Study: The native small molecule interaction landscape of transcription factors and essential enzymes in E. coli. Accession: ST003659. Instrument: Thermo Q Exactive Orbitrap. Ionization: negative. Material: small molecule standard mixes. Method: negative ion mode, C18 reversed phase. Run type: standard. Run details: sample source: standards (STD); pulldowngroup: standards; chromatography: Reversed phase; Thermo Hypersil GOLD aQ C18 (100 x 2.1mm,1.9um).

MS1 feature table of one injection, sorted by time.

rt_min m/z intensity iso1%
0.44 440.983 1.3e5 -
0.44 371.973 1.2e5 -
0.44 280.998 1.2e5 -
0.46 304.914 1.1e7 6
0.46 434.871 2.7e6 8
0.46 370.924 8.6e5 10
0.46 240.966 7.7e5 8
0.46 354.947 6.4e5 23
0.46 308.906 4.9e5 -
0.46 564.829 4.7e5 -
0.46 548.852 4.5e5 24
0.46 224.988 3.6e5 -
0.46 484.904 3.1e5 20
0.46 532.874 2.5e5 34
0.46 500.882 2.4e5 -
0.46 342.929 2.1e5 -
0.46 438.864 2.0e5 -
0.46 504.879 1.8e5 29
0.46 326.952 1.6e5 -
0.46 422.886 1.5e5 -
0.46 694.787 1.3e5 -
0.46 176.959 1.3e5 -
0.46 456.910 1.2e5 -
0.47 151.060 9.0e5 -
0.47 215.032 2.4e5 -
0.47 478.951 1.9e5 -
0.47 348.993 1.9e5 -
0.47 494.929 1.8e5 -
0.49 256.059 5.1e6 9
0.49 549.167 2.1e6 21
0.49 220.082 1.4e6 -
0.49 266.088 1.3e6 -
0.49 503.161 8.4e5 21
0.49 232.013 7.0e5 6
0.49 361.971 4.7e5 -
0.49 188.103 4.6e5 -
0.49 341.108 4.3e5 -
0.49 539.138 3.8e5 -
0.49 383.119 3.3e5 -
0.49 345.994 2.8e5 20
0.49 216.036 2.3e5 -
0.49 279.981 2.0e5 -
0.49 272.924 2.0e5 -
0.49 161.044 1.9e5 -
0.49 333.977 1.9e5 -
0.49 475.951 1.9e5 26
0.49 633.119 1.7e5 -
0.49 491.929 1.6e5 -
0.49 256.946 1.6e5 -
0.49 425.129 1.3e5 -
0.49 418.015 1.2e5 -
0.51 222.076 1.6e7 12
0.51 328.045 2.9e6 -
0.51 352.035 2.4e6 14
0.51 352.064 9.4e5 14
0.51 336.057 7.9e5 20
0.51 180.065 7.9e5 9
0.51 435.987 6.9e5 16
0.51 306.029 6.4e5 -
0.51 481.992 6.1e5 20
0.51 259.013 5.5e5 -
0.51 178.086 4.6e5 -
0.51 420.009 4.0e5 28
0.51 466.015 3.7e5 33
0.51 388.971 3.5e5 -
0.51 372.993 2.5e5 -
0.51 290.052 2.5e5 20
0.51 549.967 2.4e5 27
0.51 565.944 2.3e5 -
0.51 243.036 1.9e5 -
0.51 595.973 1.6e5 34
0.51 611.950 1.5e5 -
0.51 479.179 1.3e5 -
0.52 242.079 9.9e5 8
0.52 302.101 7.9e5 10
0.52 291.906 1.3e5 -
0.54 188.034 1.8e6 11
0.54 171.011 9.9e5 -
0.54 240.977 6.1e5 -
0.54 370.935 4.4e5 -
0.54 354.958 2.8e5 -
0.54 308.952 1.9e5 -
0.54 317.992 1.8e5 -
0.54 324.930 1.7e5 -
0.54 454.887 1.7e5 -
0.54 225.000 1.7e5 -
0.54 447.952 1.4e5 -
0.54 271.987 1.2e5 -
0.56 360.940 1.9e5 -
0.59 258.979 3.7e5 27
0.59 520.856 3.4e5 23
0.59 318.929 2.5e5 -
0.59 536.834 2.1e5 -
0.60 160.975 6.0e5 -
0.60 518.841 3.1e5 26
0.60 664.777 2.1e5 16
0.60 484.854 2.0e5 -
0.60 568.805 1.9e5 14
0.60 604.827 1.8e5 39
0.60 188.971 1.8e5 -
